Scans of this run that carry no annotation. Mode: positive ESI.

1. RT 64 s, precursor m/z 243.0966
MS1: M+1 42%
mass	43.0036	47.9470	60.0478	91.0569	144.1405	157.0657	172.0928	198.0696	211.0568	243.0999
intensity	25	25	50	50	50	50	100	100	50	75

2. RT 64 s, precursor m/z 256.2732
mass	45.0352	58.0671	70.0689	89.0618	102.0972	107.0885	128.8568	133.0850	172.0855	256.2742
intensity	100	9	4	56	9	4	4	9	4	13

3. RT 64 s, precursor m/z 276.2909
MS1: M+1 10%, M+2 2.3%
mass	57.0712	70.0689	71.0700	84.0816	88.0777	91.0583	105.0751	117.0724	258.2307	276.2913
intensity	12	15	12	15	34	20	15	15	29	100

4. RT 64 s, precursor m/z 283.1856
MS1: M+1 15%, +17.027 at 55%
mass	45.0352	55.0582	59.0544	64.0503	70.0654	81.0703	82.0718	89.0604	136.0619	276.2982
intensity	28	7	7	7	14	7	7	100	14	21

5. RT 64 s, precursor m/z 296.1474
mass	45.0343	57.0722	59.0533	69.0328	71.9888	87.0493	149.0322	150.0823	167.0584	171.0951
intensity	8	15	8	8	8	23	23	100	15	15

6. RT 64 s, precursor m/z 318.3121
mass	45.0334	57.0701	70.0665	82.0654	88.0790	102.0915	114.0734	119.9840	132.1043	256.2719
intensity	5	5	9	5	9	12	5	5	5	100

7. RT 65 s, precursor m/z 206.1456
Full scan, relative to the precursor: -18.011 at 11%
mass	43.0174	57.0351	58.0660	59.0468	67.0574	74.0265	76.0768	77.8894	95.0546	106.0700
intensity	12	12	24	18	12	24	100	12	18	18

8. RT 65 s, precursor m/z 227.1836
mass	41.0396	56.0218	57.0351	65.0393	69.0702	79.0571	96.0823	100.1146	114.0959	227.1871
intensity	51	34	34	34	34	51	100	51	51	84

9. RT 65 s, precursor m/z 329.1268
mass	80.9780	95.0862	98.9858	100.9897	123.0826	174.9958	177.0038	211.0425	220.7848	311.2140
intensity	4	2	100	2	2	2	2	2	2	3

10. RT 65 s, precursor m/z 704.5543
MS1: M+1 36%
mass	184.0810	704.5511
intensity	100	73

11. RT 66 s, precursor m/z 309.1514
mass	59.0522	81.0450	117.0420	122.0743	123.0826	149.0854	175.0981	193.1127	279.1602	288.3023
intensity	13	10	55	40	28	10	10	100	13	24

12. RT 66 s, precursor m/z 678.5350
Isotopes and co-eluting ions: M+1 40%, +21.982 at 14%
mass	184.0790	678.5341
intensity	100	40

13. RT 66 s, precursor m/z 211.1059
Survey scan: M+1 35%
mass	43.0165	59.0490	108.0490	121.0918	167.0638	171.0803	183.0832	184.0962	194.0807	211.1038
intensity	2	4	4	4	4	4	4	8	8	100

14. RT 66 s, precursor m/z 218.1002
mass	58.9950	70.0677	74.0326	86.9903	91.0529	95.0875	118.0659	144.0848	145.0801	147.0606
intensity	2	2	2	4	2	2	7	6	100	6

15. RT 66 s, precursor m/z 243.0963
mass	91.0569	118.0705	135.0850	145.0784	163.0789	172.0891	180.1042	198.0735	199.1331	243.0977
intensity	22	15	22	22	15	100	15	83	15	84

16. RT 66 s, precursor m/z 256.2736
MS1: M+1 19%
mass	43.0552	45.0343	57.0690	70.0665	71.0878	89.0617	102.0986	119.0882	133.0931	150.0858
intensity	3	95	6	6	6	100	6	6	9	6

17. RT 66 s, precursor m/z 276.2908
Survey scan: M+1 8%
mass	57.0712	70.0665	88.0777	102.0915	106.0888	230.2541	256.2719	258.2804	274.2859	276.2912
intensity	4	7	14	5	11	3	16	4	100	35

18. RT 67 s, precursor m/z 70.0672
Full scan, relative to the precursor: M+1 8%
mass	40.9217	41.0251	43.0552	47.6622	48.6109	53.0168	55.7464	62.7521	67.3073	70.0676
intensity	8	9	27	9	9	9	9	9	9	100

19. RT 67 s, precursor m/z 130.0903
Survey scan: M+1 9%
mass	70.0664
intensity	100

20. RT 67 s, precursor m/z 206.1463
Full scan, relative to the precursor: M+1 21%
mass	41.0368	43.0174	58.0670	70.0653	74.0240	76.0779	85.0650	95.0504	122.0664	130.0687
intensity	9	14	19	100	27	76	19	14	24	14

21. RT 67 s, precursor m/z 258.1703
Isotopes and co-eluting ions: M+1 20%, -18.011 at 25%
mass	57.0690	67.0551	68.0496	70.0664	71.0853	77.9401	84.0441	89.0616	117.0798	144.0897
intensity	4	2	2	100	2	2	2	2	4	38

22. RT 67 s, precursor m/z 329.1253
mass	80.9766	98.9857	174.9974
intensity	5	100	3

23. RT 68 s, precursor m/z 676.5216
mass	124.9982	184.0788	535.4974	658.4257	676.5250
intensity	2	100	9	2	37

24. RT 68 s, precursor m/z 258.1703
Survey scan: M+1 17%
mass	41.0216	57.0722	61.9986	67.0575	70.0666	76.0633	81.0742	95.0890	108.0359	144.0849
intensity	7	7	7	7	100	7	14	14	7	83

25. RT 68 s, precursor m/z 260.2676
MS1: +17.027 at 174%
mass	44.0514	68.8870	69.0749	70.0666	72.0747	86.1013	88.0778	90.1260	93.9958	230.1369
intensity	33	33	33	67	33	33	100	33	67	67

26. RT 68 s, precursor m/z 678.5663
mass	86.0974	184.0810
intensity	3	100

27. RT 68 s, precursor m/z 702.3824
mass	184.0791	561.5152	678.5345
intensity	100	6	6

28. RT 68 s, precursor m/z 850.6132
mass	184.0734	450.8958	567.7834	575.5217	577.5464	591.5965	603.3688	651.5714	792.6050	832.6159
intensity	100	16	16	16	16	16	16	87	88	40

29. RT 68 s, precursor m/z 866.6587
mass	164.0550	184.0810	185.0873	211.0242	465.4824	725.5734	726.5239	832.6119	848.6251	850.6528
intensity	13	89	38	25	25	100	25	38	25	38

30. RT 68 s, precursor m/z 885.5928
mass	184.0791	185.0815	230.2670	339.9120	385.2764	423.6883	656.5169	731.9433	826.5604	866.6475
intensity	100	12	4	4	4	4	4	4	4	4

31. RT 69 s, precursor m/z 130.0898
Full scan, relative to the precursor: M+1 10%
mass	70.0677
intensity	100

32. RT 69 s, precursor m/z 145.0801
mass	62.9294	68.0497	70.0677	85.0794	91.0516	103.9602	118.0706	128.0525	130.0706	131.9623
intensity	36	6	100	6	9	9	6	9	6	9

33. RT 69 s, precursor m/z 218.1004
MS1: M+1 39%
mass	40.0455	62.9294	69.0702	70.0666	74.0254	118.0660	128.0541	145.0802	151.0792	158.0802
intensity	2	2	2	2	4	16	4	100	4	4

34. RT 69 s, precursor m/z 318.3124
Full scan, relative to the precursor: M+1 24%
mass	57.0712	70.0654	88.0751	102.0944	145.0785	146.1197	147.0846	256.2720	300.3060	318.3126
intensity	4	6	17	7	4	4	4	100	6	80

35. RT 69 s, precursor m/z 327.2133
mass	80.9780	88.0844	89.0644	98.9872	122.0728	167.1511	256.2720	282.2661	293.1741	318.3151
intensity	4	4	4	100	8	8	43	8	8	20

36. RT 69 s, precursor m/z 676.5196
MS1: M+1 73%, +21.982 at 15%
mass	57.9515	98.9830	161.1268	184.0810	245.1311	292.0274	338.3617	395.3409	499.1911	535.4724
intensity	6	17	6	100	6	6	11	6	11	17

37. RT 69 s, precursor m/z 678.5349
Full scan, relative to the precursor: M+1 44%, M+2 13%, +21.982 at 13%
mass	184.0810	678.5272
intensity	100	42

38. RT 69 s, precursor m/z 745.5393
mass	86.0974	125.0079	184.0791	185.0815	604.5535	678.5418
intensity	3	3	100	13	8	9

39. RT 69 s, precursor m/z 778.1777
mass	184.0791	604.5638	637.5423	745.5991
intensity	100	2	2	9

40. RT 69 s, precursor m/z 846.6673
mass	86.0961	86.9471	111.8405	178.7883	184.0791	637.5707	663.4887	778.5704	787.4855	828.6101
intensity	4	4	4	4	56	8	8	100	8	8

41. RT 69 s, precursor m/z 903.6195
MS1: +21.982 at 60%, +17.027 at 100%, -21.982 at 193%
mass	184.0887	302.1182	407.8877	574.1133	627.0679	760.6093	779.5392	818.5233	846.6447	885.5826
intensity	50	50	50	50	50	50	50	50	100	75

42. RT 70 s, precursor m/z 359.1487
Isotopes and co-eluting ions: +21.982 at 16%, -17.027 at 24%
mass	44.0495	59.0480	71.0500	73.0288	99.0446	117.0589	198.0757	243.0958	285.1163	342.1156
intensity	7	7	7	30	14	31	10	100	29	10

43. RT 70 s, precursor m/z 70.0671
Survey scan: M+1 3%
mass	41.0433	42.0378	43.0562	43.2141	43.8129	44.0514	45.0777	53.0170	61.2407	70.0678
intensity	15	15	23	8	8	8	8	23	15	100

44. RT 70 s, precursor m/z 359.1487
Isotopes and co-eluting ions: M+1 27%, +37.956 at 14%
mass	43.0193	49.9021	71.0500	73.0312	116.0559	117.0573	181.0109	243.0958	261.0345	285.1068
intensity	33	33	33	49	33	49	33	100	49	49

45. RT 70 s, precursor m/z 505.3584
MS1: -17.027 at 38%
mass	70.0666	98.8909	130.0899	130.8540	145.0465	162.1723	196.1500	221.2406	240.8223	270.9703
intensity	10	10	100	10	10	10	10	10	10	10

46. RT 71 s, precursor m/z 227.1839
mass	40.0383	69.0714	79.0609	83.0871	87.8695	94.9560	96.0823	97.0698	114.0960	210.1615
intensity	20	40	40	20	20	20	80	20	100	40

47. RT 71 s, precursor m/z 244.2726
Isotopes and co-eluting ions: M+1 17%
mass	43.0553	57.0733	58.0660	71.0866	74.0229	76.0780	117.0557	130.0673	226.2645	244.2759
intensity	19	9	50	9	9	9	9	69	14	100

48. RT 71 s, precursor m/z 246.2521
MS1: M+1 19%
mass	41.0396	55.0561	57.0712	70.0654	88.0751	102.0943	106.0874	136.0685	228.2475	246.2545
intensity	9	9	18	29	45	13	37	13	13	100

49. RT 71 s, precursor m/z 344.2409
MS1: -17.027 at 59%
mass	45.0343	89.0618	98.9844	133.0899	174.9958	177.1198	327.0979	327.2123
intensity	43	100	13	32	2	4	4	3

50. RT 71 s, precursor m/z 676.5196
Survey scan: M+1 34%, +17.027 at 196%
mass	133.0883	184.0791	535.4885	676.5261
intensity	3	100	5	28

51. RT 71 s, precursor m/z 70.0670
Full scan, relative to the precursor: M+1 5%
mass	40.0410	40.7152	41.0414	42.0359	42.8103	43.0423	44.0504	44.7866	68.0531	70.0665
intensity	6	6	12	6	6	6	6	6	19	100

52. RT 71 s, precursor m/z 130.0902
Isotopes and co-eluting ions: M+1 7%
mass	70.0665
intensity	100

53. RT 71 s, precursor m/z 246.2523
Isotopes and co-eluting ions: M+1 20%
mass	43.0562	57.0722	67.0540	70.0677	77.0408	88.0791	102.0943	106.0888	228.2497	246.2501
intensity	5	8	5	100	6	26	6	24	8	32

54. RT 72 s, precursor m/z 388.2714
mass	45.0343	57.0712	71.0866	89.0631	98.9900	101.0618	111.0482	129.0579	133.0915	150.0652
intensity	7	10	14	17	10	17	32	100	10	10

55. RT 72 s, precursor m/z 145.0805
mass	54.0472	55.0540	62.9305	68.0508	91.0542	103.9587	117.0572	118.0659	131.9638	145.0785
intensity	6	6	100	6	19	6	9	27	15	12

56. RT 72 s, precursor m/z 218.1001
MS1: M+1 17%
mass	91.0542	118.0690	145.0802	147.0606
intensity	2	12	100	6

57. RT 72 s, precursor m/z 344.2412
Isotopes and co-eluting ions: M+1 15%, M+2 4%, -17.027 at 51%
mass	45.0343	89.0617	98.9872	133.0899	145.0751	174.9939	177.1253	327.0979
intensity	51	100	15	39	3	3	4	3

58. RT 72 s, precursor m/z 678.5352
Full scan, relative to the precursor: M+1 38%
mass	184.0791	678.5342
intensity	100	50

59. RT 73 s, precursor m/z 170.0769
mass	44.0513	72.0818	77.0445	82.0298	92.0547	93.0579	116.0543	143.0660	153.0548	170.0763
intensity	40	20	20	20	40	60	60	80	40	100

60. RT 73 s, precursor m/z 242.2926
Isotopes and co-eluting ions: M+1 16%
mass	44.0719	46.0643	70.0524	71.0890	116.0513	142.1547	143.0644	155.0695	224.0902	227.8506
intensity	50	50	50	50	50	50	100	100	50	50

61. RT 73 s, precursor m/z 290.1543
mass	56.0502	57.0722	58.0649	71.0866	74.0628	88.0764	122.0852	137.1016	186.1575	242.2570
intensity	9	9	7	9	9	19	9	7	7	100

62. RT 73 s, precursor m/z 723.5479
mass	184.0771	185.0853	186.0866	187.0829	242.2614	290.2839	356.4314	359.2760	360.2650	492.1260
intensity	100	50	50	50	100	50	50	50	50	50

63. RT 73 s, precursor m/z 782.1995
mass	86.0974	184.0791	185.0815
intensity	2	100	2

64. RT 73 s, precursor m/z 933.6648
mass	145.9023	148.1055	179.1549	184.0810	221.7820	229.0231	253.2974	755.5825	874.6088	933.6777
intensity	18	18	18	18	18	18	18	35	35	100

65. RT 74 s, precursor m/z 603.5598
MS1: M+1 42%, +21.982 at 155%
mass	69.0725	81.0704	83.0871	95.0903	97.1017	109.1034	111.1223	135.1227	265.2632	603.5622
intensity	3	2	3	3	3	7	2	6	12	100

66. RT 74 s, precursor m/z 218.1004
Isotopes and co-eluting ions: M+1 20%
mass	74.0242	91.0556	118.0690	128.0525	145.0819	147.0590	157.0852
intensity	3	2	15	3	100	14	3

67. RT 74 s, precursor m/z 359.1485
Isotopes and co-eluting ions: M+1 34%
mass	45.0353	57.0330	73.0312	87.0481	99.0460	117.0572	145.0802	243.0957	285.1066	359.1510
intensity	18	12	49	18	38	46	46	100	47	18

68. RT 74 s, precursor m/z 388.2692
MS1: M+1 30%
mass	45.0353	55.0551	57.0754	71.0890	89.0618	101.0604	111.0468	129.0564	133.0900	177.1123
intensity	26	6	6	12	100	12	18	67	49	9

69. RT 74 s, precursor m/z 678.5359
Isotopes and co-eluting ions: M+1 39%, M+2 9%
mass	184.0811	678.5345
intensity	100	39

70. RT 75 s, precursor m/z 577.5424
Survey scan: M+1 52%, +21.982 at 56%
mass	57.0701	67.0552	69.0725	83.0858	95.0862	97.1031	109.1005	239.2457	265.2632	577.5396
intensity	4	5	3	9	12	6	5	12	6	100

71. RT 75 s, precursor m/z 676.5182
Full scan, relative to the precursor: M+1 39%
mass	184.0791	535.4950	676.5188
intensity	100	3	33

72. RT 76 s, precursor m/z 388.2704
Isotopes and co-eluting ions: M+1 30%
mass	45.0333	71.0866	87.0454	89.0630	91.0582	101.0617	111.0496	129.0578	133.0898	177.1159
intensity	21	5	5	100	5	9	9	22	64	23

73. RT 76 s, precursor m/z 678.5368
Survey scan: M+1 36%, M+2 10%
mass	184.0790	678.5303
intensity	100	38

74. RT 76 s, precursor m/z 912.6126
mass	140.0363	184.0771	222.1379	261.0976	269.1984	273.1047	290.7054	393.0916	832.6071	890.6998
intensity	30	75	30	30	15	15	15	15	30	100

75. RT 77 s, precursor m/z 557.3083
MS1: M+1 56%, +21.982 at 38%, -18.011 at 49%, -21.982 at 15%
mass	89.0591	98.9899	129.0594	131.0854	133.0914	145.1055	173.0251	293.2436	311.2461	385.2926
intensity	6	8	6	6	6	6	8	8	25	100

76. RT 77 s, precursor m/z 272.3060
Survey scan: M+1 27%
mass	41.0396	57.0723	58.0704	62.0617	71.0867	75.0251	85.1041	86.0075	87.0271	104.0749
intensity	25	50	50	100	75	100	75	50	25	100

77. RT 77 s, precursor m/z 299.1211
mass	61.0133	75.0287	76.0303	98.0387	103.0209	119.0898	136.0670	137.0671	146.0383	229.1318
intensity	8	3	3	3	3	3	95	100	3	3

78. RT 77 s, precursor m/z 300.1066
mass	45.0334	57.0701	63.0075	69.0714	70.0689	89.0618	133.0867	136.0653	137.0638	177.1217
intensity	39	3	2	2	2	100	18	44	6	3

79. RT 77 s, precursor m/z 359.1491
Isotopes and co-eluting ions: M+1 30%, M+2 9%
mass	71.0511	73.0312	89.0592	99.0474	117.0588	172.0911	198.0717	243.0957	269.1134	285.1043
intensity	39	48	19	29	48	29	19	100	19	39

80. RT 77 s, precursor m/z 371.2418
mass	71.0890	83.0487	89.0605	101.0604	111.0513	126.9528	129.0612	133.0900	175.1149	267.0149
intensity	23	23	23	56	38	8	100	8	15	15

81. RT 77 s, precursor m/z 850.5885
mass	89.8780	184.0773	185.0090	197.0426	551.5032	709.5554	726.5128	820.5674	832.6162	833.6303
intensity	14	100	7	7	14	14	14	14	20	14

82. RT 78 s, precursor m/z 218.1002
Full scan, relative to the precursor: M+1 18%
mass	74.0230	118.0676	130.0690	145.0786	146.0620	147.0591	157.0800	173.0807
intensity	2	11	6	100	6	20	6	5

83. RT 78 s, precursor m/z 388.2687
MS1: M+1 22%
mass	45.0353	71.0902	89.0618	101.0604	111.0453	129.0580	133.0884	145.0820	177.1161	371.2471
intensity	45	3	100	10	5	29	62	3	12	3

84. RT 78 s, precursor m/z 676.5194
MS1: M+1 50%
mass	86.0975	184.0773	535.5051	676.5192
intensity	2	100	2	42

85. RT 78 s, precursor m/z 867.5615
mass	150.1324	184.0792	307.1147	385.2848	451.4274	476.3946	535.4693	676.5118	695.4753	726.5885
intensity	20	100	20	20	20	20	20	68	20	49

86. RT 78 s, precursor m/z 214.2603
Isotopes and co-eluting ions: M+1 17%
mass	41.0405	43.0544	46.0691	57.0712	58.0661	71.0879	72.0831	152.0360	171.1062	214.2582
intensity	29	29	19	48	19	19	19	19	19	100

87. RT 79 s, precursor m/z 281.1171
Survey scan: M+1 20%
mass	57.0701	81.0451	82.0540	122.0729	123.0811	149.0255	150.0291	151.0343	165.0827	281.1176
intensity	10	8	8	42	100	20	18	26	10	28

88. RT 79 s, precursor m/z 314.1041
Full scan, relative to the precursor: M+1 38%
mass	58.0661	67.0552	70.0713	83.0859	97.0325	130.0658	136.0670	151.0326	164.0604	178.0807
intensity	7	11	11	7	36	7	100	7	7	7

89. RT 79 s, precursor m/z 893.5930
mass	184.0792	185.0587	323.8073	458.7124	676.5155	769.4957	787.7856	838.6003	847.5695	890.7387
intensity	100	20	40	40	40	40	40	60	40	40

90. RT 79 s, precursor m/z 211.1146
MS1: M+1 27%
mass	58.0650	68.0520	70.0654	86.0623	98.0624	114.0570	134.0645	152.0759	184.0926	194.0789
intensity	6	13	100	85	64	57	16	10	7	7

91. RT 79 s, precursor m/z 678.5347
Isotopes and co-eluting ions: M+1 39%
mass	184.0792	678.5385
intensity	100	41

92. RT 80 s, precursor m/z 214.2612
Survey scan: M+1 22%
mass	41.0405	43.0553	46.0644	57.0702	69.0703	71.0902	106.0686	133.9604	201.0477	214.2582
intensity	16	40	69	73	16	16	16	16	16	100

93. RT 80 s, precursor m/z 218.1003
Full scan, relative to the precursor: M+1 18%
mass	70.0666	88.0778	118.0661	130.0706	144.0833	145.0803	146.0672	147.0591	157.0835	173.0771
intensity	7	3	10	4	7	100	3	27	9	7

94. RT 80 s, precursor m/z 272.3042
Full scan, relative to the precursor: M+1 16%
mass	41.0405	43.0534	44.0495	57.0702	62.0639	71.0879	75.0263	85.1015	104.0735	145.0786
intensity	24	24	31	55	31	73	100	24	31	39

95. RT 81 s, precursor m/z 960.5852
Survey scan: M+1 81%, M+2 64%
mass	120.9034	136.0621	156.0636	165.8691	184.0773	205.9615	215.9422	234.2616	298.1110	942.6322
intensity	4	6	4	4	6	4	4	4	100	6

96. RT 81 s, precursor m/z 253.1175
mass	69.0458	81.0502	97.0353	106.0658	141.0579	145.0821	157.0853	185.0760	210.1068	253.1188
intensity	34	23	23	23	23	23	34	23	23	100

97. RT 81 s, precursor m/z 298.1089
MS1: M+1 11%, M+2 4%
mass	61.0111	75.0276	136.0670
intensity	4	2	100

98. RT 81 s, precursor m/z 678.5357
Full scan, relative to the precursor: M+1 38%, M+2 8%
mass	136.0654	184.0793	678.5315
intensity	8	100	37

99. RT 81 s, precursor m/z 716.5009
mass	86.1001	184.0793	575.5256	678.5425
intensity	3	84	100	23

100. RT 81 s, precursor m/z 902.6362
mass	111.0854	144.0631	184.0850	207.1067	287.2704	375.7123	432.7798	575.5189	603.5696	716.5547
intensity	14	14	28	14	14	14	14	100	21	62

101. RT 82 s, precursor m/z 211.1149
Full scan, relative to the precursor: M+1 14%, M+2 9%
mass	58.0661	68.0509	70.0666	86.0636	98.0625	114.0571	134.0646	152.0777	162.0846	194.0790
intensity	6	13	100	43	43	56	9	6	6	6

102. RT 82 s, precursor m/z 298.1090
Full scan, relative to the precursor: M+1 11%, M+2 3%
mass	61.0111	136.0654
intensity	4	100

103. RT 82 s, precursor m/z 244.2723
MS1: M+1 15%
mass	43.0581	44.0514	57.0702	62.0651	71.0867	82.0643	121.1044	130.0707	171.1027	230.8990
intensity	27	27	69	27	59	18	27	100	18	18

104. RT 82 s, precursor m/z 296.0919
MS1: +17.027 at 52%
mass	57.0702	59.0523	87.0456	89.0619	103.0210	136.0654	149.0308	150.0826	164.0984	178.0809
intensity	28	42	42	42	42	100	56	42	92	42

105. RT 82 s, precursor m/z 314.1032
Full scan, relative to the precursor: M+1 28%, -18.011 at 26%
mass	58.0661	70.0678	97.0326	101.0648	103.0224	136.0654	141.1030	143.0209	164.0624	178.0771
intensity	3	6	37	3	3	100	4	3	9	4

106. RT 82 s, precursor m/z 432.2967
mass	45.0372	77.0410	87.0469	89.0632	133.0901	136.0654	177.1163	206.0080	352.0149	415.2669
intensity	11	6	8	100	72	6	14	6	6	8

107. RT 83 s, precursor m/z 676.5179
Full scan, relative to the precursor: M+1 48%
mass	184.0775	676.5235
intensity	100	34

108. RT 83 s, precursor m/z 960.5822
mass	42.9539	136.0687	184.0737	298.1015	449.8049	463.5143	481.4359	601.8172	676.5052	901.5897
intensity	13	13	47	100	13	13	13	13	93	13

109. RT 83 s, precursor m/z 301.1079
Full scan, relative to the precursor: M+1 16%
mass	63.0075	64.0099	77.0262	89.0619	136.0638	137.0673	138.0645	150.0602	222.0902
intensity	19	2	3	3	100	76	4	4	2

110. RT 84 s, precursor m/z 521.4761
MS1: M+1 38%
mass	57.0702	69.0714	81.0704	83.0859	95.0876	97.1017	211.2163	233.1766	261.1707	521.4773
intensity	14	14	11	14	19	11	19	23	14	100

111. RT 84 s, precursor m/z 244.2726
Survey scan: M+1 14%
mass	41.0387	43.0553	44.0495	57.0723	62.0628	71.0855	74.0230	85.1054	100.0809	130.0706
intensity	15	58	25	100	20	76	10	20	10	52

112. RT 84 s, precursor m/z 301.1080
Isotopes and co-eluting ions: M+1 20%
mass	51.0112	63.0064	77.0249	97.0353	136.0637	137.0721	138.0743	147.0335	150.0549	177.0563
intensity	6	22	6	6	100	91	10	6	6	6

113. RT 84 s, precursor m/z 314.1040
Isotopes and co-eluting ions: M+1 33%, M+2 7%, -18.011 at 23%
mass	43.0562	57.0362	69.0352	70.0666	77.0088	97.0325	136.0653	143.0191	164.0605	178.0751
intensity	3	3	3	8	3	54	100	5	8	8

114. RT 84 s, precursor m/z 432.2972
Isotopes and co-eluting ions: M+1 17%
mass	45.0353	49.9816	86.0975	87.0442	89.0618	133.0900	177.1162	184.0811	221.1444	415.2666
intensity	25	3	3	5	83	100	21	4	5	14

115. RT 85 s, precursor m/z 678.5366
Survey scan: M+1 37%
mass	184.0792	678.5422
intensity	100	43

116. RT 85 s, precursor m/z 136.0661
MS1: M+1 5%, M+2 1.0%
mass	65.0144	67.0310	91.0570	92.0264	94.0421	109.0139	119.0392	136.0669
intensity	5	8	4	21	12	8	100	35

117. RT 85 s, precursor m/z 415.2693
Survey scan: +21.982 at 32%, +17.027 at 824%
mass	45.0353	69.9736	81.0716	89.0604	92.0305	119.0422	136.0259	152.0550	171.0106	184.0810
intensity	60	40	40	79	40	60	100	40	40	60

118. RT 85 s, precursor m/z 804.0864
mass	184.0810
intensity	100

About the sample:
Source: Homo sapiens
Instrument: ABI Sciex 6600 TripleTOF
Study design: Untargeted metabolomics of MCF-7 breast cancer cells comparing control cells with YEATS4 knockdown cells. The study tests how this histone crotonylation reader affects fatty acid metabolism. Pooled QC samples were also run.
Material: breast cancer cells
Genotype: wild type
Strain: MCF-7
Sample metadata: chromatography: Reversed phase; ACQUITY UPLC BEH Amide (100 x 2.1mm,1.7um); sample source: MCF-7 cell
Dataset: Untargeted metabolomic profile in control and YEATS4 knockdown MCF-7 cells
